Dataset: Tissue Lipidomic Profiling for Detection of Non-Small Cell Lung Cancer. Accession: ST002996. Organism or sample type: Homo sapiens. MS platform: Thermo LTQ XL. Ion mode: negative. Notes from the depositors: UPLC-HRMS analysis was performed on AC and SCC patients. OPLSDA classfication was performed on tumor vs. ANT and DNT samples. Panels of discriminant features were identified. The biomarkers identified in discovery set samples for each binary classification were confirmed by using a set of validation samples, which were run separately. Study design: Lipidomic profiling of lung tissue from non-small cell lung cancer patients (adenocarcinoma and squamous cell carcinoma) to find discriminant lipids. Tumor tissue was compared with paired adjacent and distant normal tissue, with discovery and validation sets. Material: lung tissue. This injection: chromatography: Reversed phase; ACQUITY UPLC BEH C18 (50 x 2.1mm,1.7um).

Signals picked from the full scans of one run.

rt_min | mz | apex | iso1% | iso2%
0.43 | 758.8681 | 5.5e6 | - | -
0.46 | 539.1372 | 2.9e6 | 21 | 37
0.46 | 422.1955 | 2.7e6 | - | -
0.46 | 460.2406 | 2.0e6 | - | -
0.46 | 701.1901 | 1.3e6 | - | -
0.46 | 245.0424 | 1.2e6 | - | -
0.46 | 372.2244 | 1.0e6 | - | -
0.46 | 557.3046 | 1.0e6 | - | -
0.46 | 274.1040 | 8.9e5 | - | -
0.46 | 308.0981 | 8.9e5 | - | -
0.46 | 286.0595 | 8.3e5 | - | -
0.46 | 166.0166 | 7.0e5 | - | -
0.46 | 359.1679 | 6.4e5 | - | -
0.46 | 172.0241 | 5.8e5 | - | -
0.46 | 403.1940 | 5.6e5 | - | -
0.48 | 357.0545 | 4.3e7 | 12 | 2
0.48 | 215.0318 | 2.7e7 | 6 | 33
0.48 | 124.0058 | 2.1e7 | - | -
0.48 | 267.0728 | 1.6e7 | 10 | 1
0.48 | 279.0382 | 1.4e7 | 9 | 39
0.48 | 146.0444 | 1.1e7 | - | -
0.48 | 128.0338 | 7.9e6 | - | -
0.48 | 145.0603 | 6.1e6 | - | -
0.48 | 381.0656 | 3.2e6 | - | -
0.48 | 268.8003 | 2.5e6 | - | -
0.48 | 334.0749 | 2.4e6 | - | -
0.48 | 217.0473 | 2.3e6 | - | -
0.48 | 377.0848 | 2.2e6 | 17 | 45
0.48 | 284.7742 | 1.6e6 | - | -
0.48 | 266.8033 | 1.6e6 | - | -
0.48 | 139.9830 | 1.6e6 | - | -
0.48 | 270.7972 | 1.5e6 | - | -
0.48 | 282.0837 | 1.4e6 | - | -
0.48 | 323.0590 | 1.2e6 | - | -
0.48 | 455.1011 | 1.1e6 | - | -
0.48 | 152.8822 | 1.1e6 | - | -
0.48 | 126.0017 | 1.0e6 | - | -
0.48 | 286.8609 | 9.5e5 | - | -
0.48 | 292.8060 | 8.9e5 | - | -
0.48 | 256.0586 | 8.7e5 | - | -
0.48 | 299.9184 | 8.6e5 | - | -
0.48 | 108.9003 | 8.4e5 | - | -
0.48 | 126.9035 | 8.1e5 | - | -
0.48 | 189.0391 | 7.7e5 | - | -
0.48 | 226.9774 | 7.5e5 | - | -
0.48 | 294.8030 | 6.2e5 | - | -
0.48 | 357.8381 | 6.1e5 | - | -
0.48 | 112.9881 | 5.9e5 | - | -
0.48 | 231.0620 | 5.8e5 | - | -
0.48 | 172.9900 | 5.8e5 | - | -
0.48 | 346.0386 | 5.5e5 | - | -
0.48 | 272.7943 | 5.5e5 | - | -
0.51 | 248.9597 | 1.8e8 | 4 | 1
0.51 | 112.9840 | 9.4e7 | 2 | 1
0.51 | 195.0239 | 1.9e7 | 5 | -
0.51 | 293.0484 | 1.7e7 | 9 | -
0.51 | 152.9766 | 1.5e7 | - | -
0.51 | 154.9723 | 1.5e7 | 2 | -
0.51 | 330.0776 | 1.1e7 | 10 | -
0.51 | 264.9337 | 1.1e7 | 5 | -
0.51 | 167.0197 | 5.8e6 | 6 | -
0.51 | 181.9647 | 4.1e6 | - | -
0.51 | 259.9814 | 3.7e6 | - | -
0.51 | 170.9429 | 3.4e6 | - | -
0.51 | 295.0638 | 2.6e6 | - | -
0.51 | 500.2118 | 2.1e6 | 22 | -
0.51 | 384.9344 | 2.0e6 | - | -
0.51 | 210.9980 | 2.0e6 | - | -
0.51 | 278.8290 | 1.6e6 | - | -
0.51 | 264.0094 | 1.3e6 | - | -
0.51 | 127.0361 | 1.2e6 | - | -
0.51 | 183.9618 | 1.2e6 | - | -
0.51 | 168.9506 | 1.2e6 | - | -
0.51 | 172.9399 | 1.1e6 | - | -
0.51 | 150.8851 | 1.1e6 | - | -
0.51 | 286.7711 | 1.1e6 | - | -
0.51 | 228.9019 | 1.1e6 | - | -
0.51 | 282.7771 | 1.0e6 | - | -
0.51 | 185.9928 | 9.9e5 | - | -
0.51 | 210.8412 | 8.9e5 | - | -
0.51 | 383.0699 | 8.5e5 | - | -
0.51 | 208.8441 | 7.8e5 | - | -
0.51 | 283.9443 | 7.7e5 | - | -
0.51 | 110.8974 | 7.4e5 | - | -
0.51 | 353.0696 | 6.9e5 | - | -
0.51 | 220.8702 | 6.9e5 | - | -
0.51 | 218.8730 | 6.8e5 | - | -
0.51 | 226.8152 | 6.7e5 | - | -
0.51 | 161.9925 | 6.5e5 | - | -
0.51 | 282.0200 | 6.5e5 | - | -
0.51 | 204.9693 | 6.3e5 | - | -
0.51 | 325.0314 | 6.3e5 | - | -
0.51 | 273.0795 | 6.2e5 | - | -
0.51 | 302.8347 | 6.0e5 | - | -
0.51 | 380.0820 | 6.0e5 | - | -
0.51 | 373.8124 | 5.8e5 | - | -
0.51 | 240.9932 | 5.5e5 | - | -
0.51 | 302.7453 | 5.5e5 | - | -
0.51 | 252.9448 | 5.4e5 | - | -
0.51 | 236.8442 | 5.4e5 | - | -
